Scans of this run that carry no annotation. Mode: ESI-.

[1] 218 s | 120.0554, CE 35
• 120.0555 — 100
• 79.0289 — 4
• 65.0132 — 3

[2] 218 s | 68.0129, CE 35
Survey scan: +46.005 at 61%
• 68.0129 — 100
• 50.0024 — 42
• 65.9973 — 3
• 51.1685 — 1
• 66.4402 — 1
• 63.7470 — 1

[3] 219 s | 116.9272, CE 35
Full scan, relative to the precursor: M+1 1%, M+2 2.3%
• 116.9273 — 100
• 99.9245 — 19

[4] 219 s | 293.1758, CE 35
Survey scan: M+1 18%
• 221.1543 — 100
• 236.1051 — 75
• 220.1464 — 43
• 293.1775 — 24
• 71.0126 — 6
• 192.1149 — 4
• 61.9871 — 4
• 218.0941 — 2

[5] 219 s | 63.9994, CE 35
• 63.9994 — 100
• 56.8082 — 3

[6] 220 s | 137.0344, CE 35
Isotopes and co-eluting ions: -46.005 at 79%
• 93.0445 — 100
• 79.9561 — 40
• 137.0345 — 22
• 64.9690 — 5
• 73.0283 — 4
• 65.9973 — 3
• 59.0127 — 3
• 108.0205 — 2

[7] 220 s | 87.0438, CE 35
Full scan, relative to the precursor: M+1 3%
• 87.0439 — 100
• 66.9721 — 1
• 82.0493 — 1

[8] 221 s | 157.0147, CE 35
• 157.0151 — 100
• 93.0526 — 58
• 90.9701 — 27
• 130.0398 — 15
• 92.0492 — 15
• 74.9925 — 7
• 79.9799 — 6
• 65.0132 — 6
• 116.9274 — 5
• 78.9720 — 5
• 115.0291 — 4
• 134.9722 — 3
• 113.0597 — 2
• 113.0960 — 2

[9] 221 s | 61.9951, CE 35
• 61.9871 — 100
• 61.9952 — 36
• 60.9919 — 1

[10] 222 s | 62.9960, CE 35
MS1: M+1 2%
• 62.9961 — 100
• 60.9919 — 1

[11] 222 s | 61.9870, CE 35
• 61.9871 — 100
• 61.9952 — 35

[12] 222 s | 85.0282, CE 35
• 68.9550 — 100
• 85.0282 — 80

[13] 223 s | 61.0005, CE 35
• 60.9918 — 100

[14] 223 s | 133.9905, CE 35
• 80.9639 — 100
• 133.9906 — 21
• 65.0133 — 6
• 107.0239 — 4
• 106.0398 — 2
• 92.0243 — 2
• 107.0350 — 2

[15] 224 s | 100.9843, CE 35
• 56.9945 — 100
• 74.9926 — 35
• 60.9919 — 31
• 58.0286 — 21
• 89.9871 — 15
• 51.9025 — 13

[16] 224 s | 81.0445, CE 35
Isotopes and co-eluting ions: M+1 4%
• 81.0446 — 100
• 65.0133 — 20
• 64.0180 — 5

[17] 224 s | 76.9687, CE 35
• 76.9688 — 100
• 59.9840 — 4
• 59.9661 — 3

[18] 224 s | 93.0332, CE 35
• 93.0333 — 100
• 65.0132 — 4
• 73.0102 — 4
• 65.9973 — 2
• 66.0337 — 2
• 65.0384 — 2
• 74.9895 — 1
• 57.0379 — 1

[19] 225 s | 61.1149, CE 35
• 60.9918 — 100

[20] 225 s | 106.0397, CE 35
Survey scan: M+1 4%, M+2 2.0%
• 106.0398 — 100
• 65.0133 — 15
• 64.0180 — 11
• 59.9953 — 4
• 85.0661 — 1

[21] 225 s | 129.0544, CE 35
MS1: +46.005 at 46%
• 129.0545 — 100
• 111.0438 — 79
• 65.0132 — 68
• 65.9338 — 38
• 118.1445 — 38
• 63.9453 — 33
• 61.0418 — 33

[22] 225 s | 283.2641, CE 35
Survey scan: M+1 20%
• 283.2641 — 100

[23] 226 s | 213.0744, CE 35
• 213.0779 — 100
• 64.9690 — 20
• 149.1154 — 11
• 63.9612 — 9
• 147.0998 — 8
• 142.0041 — 5
• 141.0005 — 3
• 92.0493 — 3
• 136.0427 — 3
• 93.0527 — 3
• 157.0151 — 2
• 137.0461 — 2
• 156.0116 — 2
• 148.1121 — 2

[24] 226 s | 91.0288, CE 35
• 91.0289 — 100
• 74.9895 — 31
• 50.0024 — 23
• 64.0180 — 6
• 59.9660 — 4
• 75.9610 — 4
• 58.0862 — 2
• 65.0133 — 2
• 55.0139 — 2
• 59.0126 — 2

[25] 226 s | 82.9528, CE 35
• 82.9529 — 100
• 66.9580 — 5

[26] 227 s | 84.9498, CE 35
• 84.9499 — 100
• 68.9550 — 5

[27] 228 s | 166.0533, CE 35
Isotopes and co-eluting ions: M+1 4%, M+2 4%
• 166.0535 — 100
• 79.9561 — 47
• 80.9639 — 4

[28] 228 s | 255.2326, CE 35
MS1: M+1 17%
• 255.2328 — 100

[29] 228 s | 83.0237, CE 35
• 83.0238 — 100
• 66.9579 — 28

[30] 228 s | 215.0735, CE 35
• 215.0735 — 100
• 66.9648 — 19
• 149.1154 — 12
• 65.9570 — 11
• 147.0998 — 8
• 85.0282 — 6
• 143.9997 — 6
• 144.0080 — 5
• 142.9964 — 4
• 93.0527 — 4
• 159.0107 — 3
• 138.0386 — 2
• 92.0493 — 2
• 139.0419 — 2

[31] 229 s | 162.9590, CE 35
• 56.9945 — 100
• 122.9664 — 44
• 121.0508 — 33
• 140.9769 — 31
• 162.9593 — 11
• 136.0505 — 7
• 82.0398 — 7
• 61.9871 — 5
• 135.0439 — 4
• 120.0557 — 3
• 126.9064 — 3
• 65.0133 — 3
• 120.0434 — 3
• 119.0490 — 2

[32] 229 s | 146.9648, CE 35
• 61.9871 — 100
• 119.0239 — 5
• 105.0445 — 3
• 65.0133 — 2

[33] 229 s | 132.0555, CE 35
• 91.0288 — 100
• 132.0556 — 89
• 67.0289 — 76
• 105.0446 — 29
• 81.0445 — 25
• 65.0133 — 13
• 93.0000 — 13
• 77.0133 — 10
• 64.0181 — 9
• 108.9629 — 5
• 90.0338 — 4

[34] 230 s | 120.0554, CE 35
• 120.0556 — 100
• 79.0290 — 4
• 65.0133 — 4
• 61.9871 — 3
• 92.0240 — 2
• 86.8807 — 2

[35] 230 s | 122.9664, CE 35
• 81.0445 — 100
• 56.9946 — 37
• 82.0285 — 31
• 58.0286 — 15
• 59.9840 — 12
• 65.0132 — 11
• 64.0181 — 9
• 75.9363 — 8
• 96.0443 — 8
• 66.0087 — 8
• 55.0709 — 8

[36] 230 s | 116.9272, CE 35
• 116.9273 — 100
• 99.9245 — 20

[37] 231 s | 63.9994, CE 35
• 63.9994 — 100
• 51.2774 — 3

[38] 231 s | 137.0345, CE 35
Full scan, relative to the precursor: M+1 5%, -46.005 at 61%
• 93.0445 — 100
• 137.0346 — 23
• 79.9560 — 18
• 65.9972 — 2
• 64.9691 — 2

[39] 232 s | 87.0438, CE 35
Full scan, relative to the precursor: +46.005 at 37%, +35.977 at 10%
• 87.0439 — 100
• 75.6684 — 2
• 79.1685 — 2
• 51.4401 — 2
• 64.2022 — 2
• 53.6966 — 1
• 68.6798 — 1

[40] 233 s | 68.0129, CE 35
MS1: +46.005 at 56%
• 68.0129 — 100
• 50.0024 — 33
• 65.9974 — 2
• 57.5866 — 1
• 64.0917 — 1

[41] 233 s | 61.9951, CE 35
• 61.9871 — 100
• 61.9952 — 34
• 60.9919 — 1

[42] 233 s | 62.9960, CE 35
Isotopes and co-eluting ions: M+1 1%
• 62.9961 — 100
• 60.9919 — 1

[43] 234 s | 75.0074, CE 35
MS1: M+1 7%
• 75.0074 — 100
• 59.9660 — 21
• 72.9916 — 4
• 66.5301 — 4
• 66.8140 — 4
• 72.5031 — 4
• 61.7356 — 4
• 65.5681 — 4
• 54.3124 — 4
• 64.8878 — 4
• 67.3174 — 3
• 50.5226 — 3

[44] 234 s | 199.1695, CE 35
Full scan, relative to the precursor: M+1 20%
• 199.1696 — 100
• 158.9724 — 4
• 96.9588 — 3
• 180.9431 — 3
• 65.0133 — 3
• 78.9175 — 3
• 130.0403 — 3

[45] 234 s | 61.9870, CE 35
• 61.9871 — 100
• 61.9952 — 34
• 60.9919 — 1

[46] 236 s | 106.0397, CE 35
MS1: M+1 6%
• 106.0398 — 100
• 65.0133 — 14
• 64.0180 — 10
• 59.9952 — 2
• 79.0290 — 1

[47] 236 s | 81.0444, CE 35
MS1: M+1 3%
• 81.0445 — 100
• 65.0133 — 19
• 64.0180 — 5
• 78.9578 — 1

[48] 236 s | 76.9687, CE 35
• 76.9688 — 100
• 59.9660 — 4
• 59.9841 — 3

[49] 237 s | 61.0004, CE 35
• 60.9918 — 100

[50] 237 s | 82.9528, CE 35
• 82.9529 — 100
• 66.9580 — 6

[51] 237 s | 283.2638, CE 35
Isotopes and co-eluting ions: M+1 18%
• 283.2641 — 100

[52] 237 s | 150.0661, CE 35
• 80.9156 — 100
• 67.0289 — 84
• 108.0555 — 73
• 109.0396 — 64
• 150.0664 — 45
• 81.0445 — 27
• 91.0289 — 21
• 65.0133 — 15
• 82.0286 — 14
• 80.9640 — 11
• 78.9176 — 9
• 123.0552 — 9
• 110.0476 — 8
• 58.0286 — 8

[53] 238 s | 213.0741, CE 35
• 213.0779 — 100
• 64.9690 — 21
• 149.1155 — 12
• 63.9612 — 10
• 147.0998 — 7
• 142.0041 — 5
• 141.0005 — 3
• 92.0493 — 3
• 93.0527 — 3
• 136.0428 — 2
• 157.0152 — 2
• 148.1120 — 2
• 156.0114 — 2
• 137.0463 — 1

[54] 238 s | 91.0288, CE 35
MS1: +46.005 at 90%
• 91.0289 — 100
• 74.9895 — 24
• 50.0024 — 20
• 59.9660 — 5
• 64.0180 — 4
• 75.9610 — 3
• 65.0132 — 3

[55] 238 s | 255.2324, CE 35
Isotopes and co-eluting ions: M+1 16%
• 255.2327 — 100

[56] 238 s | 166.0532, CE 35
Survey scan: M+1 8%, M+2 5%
• 166.0534 — 100
• 79.9561 — 48
• 80.9639 — 4

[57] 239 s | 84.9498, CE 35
• 84.9499 — 100
• 68.9550 — 5

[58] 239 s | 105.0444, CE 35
• 105.0446 — 100
• 64.0180 — 28
• 65.0132 — 6
• 87.9242 — 3
• 59.0396 — 2
• 78.0337 — 2
• 50.0755 — 2

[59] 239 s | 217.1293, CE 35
• 187.1082 — 100
• 173.0926 — 56
• 145.0116 — 44
• 195.2003 — 32
• 130.0862 — 30
• 85.0989 — 29
• 110.9748 — 29
• 104.0281 — 29
• 155.0706 — 28
• 143.1186 — 27
• 125.9818 — 27
• 58.0073 — 26
• 68.0296 — 24

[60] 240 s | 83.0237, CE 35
• 83.0238 — 100
• 66.9580 — 28

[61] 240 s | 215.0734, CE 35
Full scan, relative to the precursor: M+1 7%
• 215.0735 — 100
• 66.9648 — 22
• 149.1155 — 11
• 65.9570 — 11
• 147.0998 — 8
• 143.9997 — 5
• 144.0080 — 4
• 142.9963 — 4
• 93.0528 — 3
• 85.0282 — 3
• 92.0494 — 3
• 159.0106 — 2
• 158.0072 — 2
• 138.0383 — 1

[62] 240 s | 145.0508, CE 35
• 118.0398 — 100
• 145.0508 — 43
• 99.0803 — 16
• 100.9247 — 16
• 127.0025 — 10
• 99.0439 — 10
• 77.0132 — 9
• 142.0980 — 7
• 82.9207 — 7
• 125.1299 — 7
• 52.9605 — 6
• 53.9360 — 6

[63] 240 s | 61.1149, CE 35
• 60.9918 — 100

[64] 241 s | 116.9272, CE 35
• 116.9273 — 100
• 99.9245 — 20
• 90.0085 — 1

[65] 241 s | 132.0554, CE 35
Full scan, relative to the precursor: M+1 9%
• 91.0289 — 100
• 132.0556 — 94
• 67.0289 — 52
• 81.0446 — 22
• 105.0445 — 21
• 64.0180 — 9
• 77.0131 — 9
• 65.0133 — 9
• 93.0000 — 7
• 50.0024 — 4
• 52.9890 — 4

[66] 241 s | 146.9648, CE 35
• 61.9871 — 100
• 105.0446 — 5
• 119.0239 — 4
• 82.0396 — 2
• 106.0399 — 2

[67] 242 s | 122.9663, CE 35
• 81.0445 — 100
• 56.9946 — 40
• 82.0285 — 31
• 58.0286 — 22
• 64.0180 — 17
• 59.9841 — 13
• 65.0132 — 13
• 82.9470 — 12
• 82.9528 — 10
• 63.9156 — 9
• 107.1178 — 9
• 95.9173 — 9
• 117.8892 — 8

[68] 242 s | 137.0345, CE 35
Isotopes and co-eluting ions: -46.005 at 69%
• 93.0445 — 100
• 137.0345 — 23
• 79.9561 — 15
• 65.9971 — 4
• 108.0204 — 3
• 73.0283 — 2
• 67.0287 — 2
• 66.0336 — 2

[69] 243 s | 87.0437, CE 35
• 87.0439 — 100
• 79.0267 — 3
• 70.9367 — 2
• 81.9914 — 2
• 58.0554 — 2

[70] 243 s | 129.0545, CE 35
• 129.0549 — 100
• 111.0440 — 84
• 83.0489 — 75
• 94.0954 — 60
• 85.0280 — 59
• 80.9923 — 57
• 58.9595 — 55

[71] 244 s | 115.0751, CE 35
• 115.0752 — 100
• 71.0490 — 35
• 97.9300 — 27
• 71.0125 — 10
• 73.0393 — 9
• 93.1134 — 5
• 89.1046 — 5

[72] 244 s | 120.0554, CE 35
• 120.0555 — 100
• 79.0289 — 5
• 61.9871 — 5
• 65.9973 — 3
• 93.0331 — 2
• 61.0936 — 2

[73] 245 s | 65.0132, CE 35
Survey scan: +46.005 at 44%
• 65.0132 — 100
• 64.0054 — 2
• 64.9690 — 1

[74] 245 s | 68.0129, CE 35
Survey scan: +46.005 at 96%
• 68.0129 — 100
• 50.0024 — 32
• 65.9973 — 3
• 56.9387 — 1
• 52.7135 — 1
• 57.5709 — 1
• 52.0168 — 1

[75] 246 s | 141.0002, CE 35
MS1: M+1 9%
• 74.9926 — 100
• 63.9612 — 37
• 141.0006 — 29
• 114.0086 — 8
• 93.0332 — 7
• 69.0876 — 5

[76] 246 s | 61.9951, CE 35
• 61.9871 — 100
• 61.9952 — 35
• 60.9919 — 1

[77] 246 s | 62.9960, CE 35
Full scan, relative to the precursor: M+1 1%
• 62.9961 — 100
• 60.9919 — 1

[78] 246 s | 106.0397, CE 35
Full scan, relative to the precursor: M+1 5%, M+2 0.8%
• 106.0398 — 100
• 65.0133 — 14
• 64.0180 — 10
• 59.9953 — 2
• 79.0289 — 1

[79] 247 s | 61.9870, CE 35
• 61.9871 — 100
• 61.9952 — 33

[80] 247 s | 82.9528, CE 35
• 82.9529 — 100
• 66.9580 — 5

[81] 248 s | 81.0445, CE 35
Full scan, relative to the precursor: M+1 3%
• 81.0445 — 100
• 65.0132 — 20
• 64.0180 — 5
• 78.9578 — 1

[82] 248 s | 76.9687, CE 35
• 76.9688 — 100
• 59.9660 — 4
• 59.9840 — 3

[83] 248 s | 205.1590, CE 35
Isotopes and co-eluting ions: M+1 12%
• 205.1591 — 100
• 56.9945 — 5
• 166.0535 — 4
• 59.9840 — 1
• 189.1276 — 1
• 79.9560 — 1

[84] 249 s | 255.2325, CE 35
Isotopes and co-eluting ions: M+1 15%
• 255.2327 — 100

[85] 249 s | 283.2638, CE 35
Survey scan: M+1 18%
• 283.2641 — 100

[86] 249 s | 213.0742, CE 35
• 213.0779 — 100
• 64.9690 — 20
• 149.1155 — 12
• 63.9612 — 10
• 147.0998 — 8
• 142.0041 — 5
• 141.0005 — 4
• 93.0526 — 3
• 136.0427 — 3
• 92.0493 — 3
• 157.0151 — 2
• 65.9684 — 2
• 156.0116 — 1
• 148.1121 — 1

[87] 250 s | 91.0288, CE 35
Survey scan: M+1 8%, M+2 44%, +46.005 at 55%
• 91.0289 — 100
• 74.9895 — 35
• 50.0024 — 20
• 64.0180 — 5
• 59.9661 — 5
• 75.9609 — 4
• 59.0126 — 3
• 65.0133 — 2

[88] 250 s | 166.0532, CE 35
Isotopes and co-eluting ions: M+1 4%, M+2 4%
• 166.0535 — 100
• 79.9561 — 49
• 80.9639 — 4

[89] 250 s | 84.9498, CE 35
• 84.9499 — 100
• 68.9550 — 5

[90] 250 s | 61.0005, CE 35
• 60.9918 — 100

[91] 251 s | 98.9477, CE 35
• 98.9478 — 100
• 82.9528 — 2
• 57.0334 — 1
• 56.9850 — 1

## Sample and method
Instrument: Q Exactive
Time: 12 hours
Latitude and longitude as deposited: 48.15 N, 123.01 W
Material: marine particulate matter on filter
Dose: 90 nM
Treatment: 13C7,15N-labelled homarine
Method: HILIC negative mode DDA
Setting: Puget Sound seawater, 8 m depth, summer
Data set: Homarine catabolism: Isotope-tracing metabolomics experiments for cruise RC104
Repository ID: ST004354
